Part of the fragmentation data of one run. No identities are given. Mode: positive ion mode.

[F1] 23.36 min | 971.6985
{"mz": [90.9764, 158.9647, 226.9516, 362.9254, 430.9142, 498.9027, 689.4455, 761.4642, 771.5228, 971.6990], "h": [2, 1, 2, 1, 1, 1, 1, 1, 1, 100]}

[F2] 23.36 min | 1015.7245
{"mz": [90.9767, 226.9514, 733.4694, 734.4733, 815.5492, 816.5481, 1015.7251], "h": [1, 1, 1, 1, 1, 1, 100]}

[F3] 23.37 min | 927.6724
{"mz": [90.9766, 226.9517, 645.4180, 927.6731], "h": [1, 1, 1, 100]}

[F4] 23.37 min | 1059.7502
{"mz": [90.9763, 226.9521, 777.4969, 778.5002, 849.5173, 859.5717, 860.5745, 989.7067, 1059.7513], "h": [1, 1, 2, 1, 1, 2, 1, 1, 100]}

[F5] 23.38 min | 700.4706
{"mz": [90.9767, 158.9640, 226.9513, 294.9378, 309.2775, 362.9262, 430.9131, 698.4531, 698.9581, 700.4719], "h": [6, 3, 12, 2, 1, 7, 2, 1, 1, 100]}

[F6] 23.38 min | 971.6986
{"mz": [90.9767, 226.9514, 362.9288, 430.9154, 689.4465, 971.7012], "h": [1, 1, 1, 1, 1, 100]}

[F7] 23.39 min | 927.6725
{"mz": [226.9526, 645.4187, 927.6747], "h": [1, 1, 100]}

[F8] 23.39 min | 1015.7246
{"mz": [90.9767, 733.4716, 734.4749, 805.4894, 815.5489, 1015.7258], "h": [1, 1, 1, 1, 1, 100]}

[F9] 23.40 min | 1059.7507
{"mz": [226.9516, 777.4969, 778.5008, 849.5167, 859.5735, 860.5760, 863.5318, 927.6751, 1059.7509], "h": [1, 3, 1, 1, 2, 1, 1, 1, 100]}

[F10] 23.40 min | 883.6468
{"mz": [226.9505, 883.6475], "h": [1, 100]}

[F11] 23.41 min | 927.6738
{"mz": [226.9522, 645.4186, 927.6744], "h": [1, 1, 100]}

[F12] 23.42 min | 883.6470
{"mz": [226.9518, 601.3919, 883.6475], "h": [1, 1, 100]}

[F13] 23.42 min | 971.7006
{"mz": [90.9765, 158.9641, 226.9516, 362.9273, 430.9142, 498.9026, 689.4446, 771.5219, 971.7007], "h": [1, 1, 1, 1, 1, 1, 1, 1, 100]}

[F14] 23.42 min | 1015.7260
{"mz": [90.9768, 226.9514, 430.9129, 733.4708, 734.4740, 805.4889, 815.5502, 1015.7261], "h": [1, 1, 1, 1, 1, 1, 1, 100]}

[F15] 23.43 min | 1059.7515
{"mz": [90.9765, 158.9642, 226.9522, 577.3159, 777.4976, 778.4987, 849.5208, 859.5751, 860.5758, 1059.7511], "h": [1, 1, 1, 1, 3, 1, 1, 2, 1, 100]}

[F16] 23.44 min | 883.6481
{"mz": [226.9512, 601.3910, 883.6473], "h": [1, 1, 100]}

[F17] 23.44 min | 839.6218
{"mz": [90.9768, 158.9648, 226.9521, 294.9375, 362.9268, 430.9142, 839.6221], "h": [4, 1, 3, 1, 3, 2, 100]}

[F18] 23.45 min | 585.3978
{"mz": [226.9522, 585.3972], "h": [1, 100]}

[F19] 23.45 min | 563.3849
{"mz": [90.9767, 226.9518, 294.9393, 362.9284, 561.3992, 563.3842], "h": [3, 11, 1, 1, 3, 100]}

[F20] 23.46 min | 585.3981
{"mz": [227.2018, 585.3981], "h": [1, 100]}

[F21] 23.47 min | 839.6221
{"mz": [90.9767, 158.9639, 226.9513, 294.9416, 362.9260, 430.9154, 839.6218], "h": [3, 1, 3, 1, 2, 1, 100]}

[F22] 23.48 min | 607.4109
{"mz": [129.9880, 226.9520, 227.2016, 265.9632, 309.2781, 572.3895, 575.3785, 605.4225, 607.4105], "h": [1, 1, 1, 1, 1, 1, 1, 2, 100]}

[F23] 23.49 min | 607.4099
{"mz": [90.9766, 226.9522, 227.2005, 265.9622, 575.3777, 605.4243, 607.4104], "h": [1, 1, 1, 1, 1, 1, 100]}

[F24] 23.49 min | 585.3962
{"mz": [227.1996, 585.3971], "h": [1, 100]}

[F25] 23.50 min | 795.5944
{"mz": [226.9517, 795.5950], "h": [1, 100]}

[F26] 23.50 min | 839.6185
{"mz": [90.9766, 158.9648, 226.9516, 294.9412, 362.9260, 430.9127, 839.6203], "h": [9, 2, 9, 1, 6, 4, 100]}

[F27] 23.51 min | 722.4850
{"mz": [226.9528, 307.2623, 309.2790, 585.3973, 585.8972, 656.4472, 720.9725, 722.4856], "h": [1, 1, 1, 3, 1, 1, 1, 100]}

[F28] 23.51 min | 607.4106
{"mz": [226.9520, 227.2009, 265.9631, 309.2785, 575.3788, 605.4229, 607.4096], "h": [1, 1, 1, 1, 1, 1, 100]}

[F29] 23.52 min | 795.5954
{"mz": [90.9766, 226.9514, 795.5951], "h": [1, 2, 100]}

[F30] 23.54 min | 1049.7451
{"mz": [158.9641, 226.9538, 489.2666, 769.5062, 770.5090, 841.5273, 855.5386, 1047.7343, 1049.7458], "h": [1, 1, 1, 2, 1, 1, 1, 1, 100]}

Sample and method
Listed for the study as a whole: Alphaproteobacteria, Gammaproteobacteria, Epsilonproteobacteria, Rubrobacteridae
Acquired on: maXis
Preparation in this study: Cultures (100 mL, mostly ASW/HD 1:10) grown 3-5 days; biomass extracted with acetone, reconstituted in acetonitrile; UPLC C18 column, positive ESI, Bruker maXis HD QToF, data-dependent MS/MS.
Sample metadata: method: C18 reversed phase, positive ESI, maXis QToF; material: bacterial cells; extract: acetone extract of biomass
Study: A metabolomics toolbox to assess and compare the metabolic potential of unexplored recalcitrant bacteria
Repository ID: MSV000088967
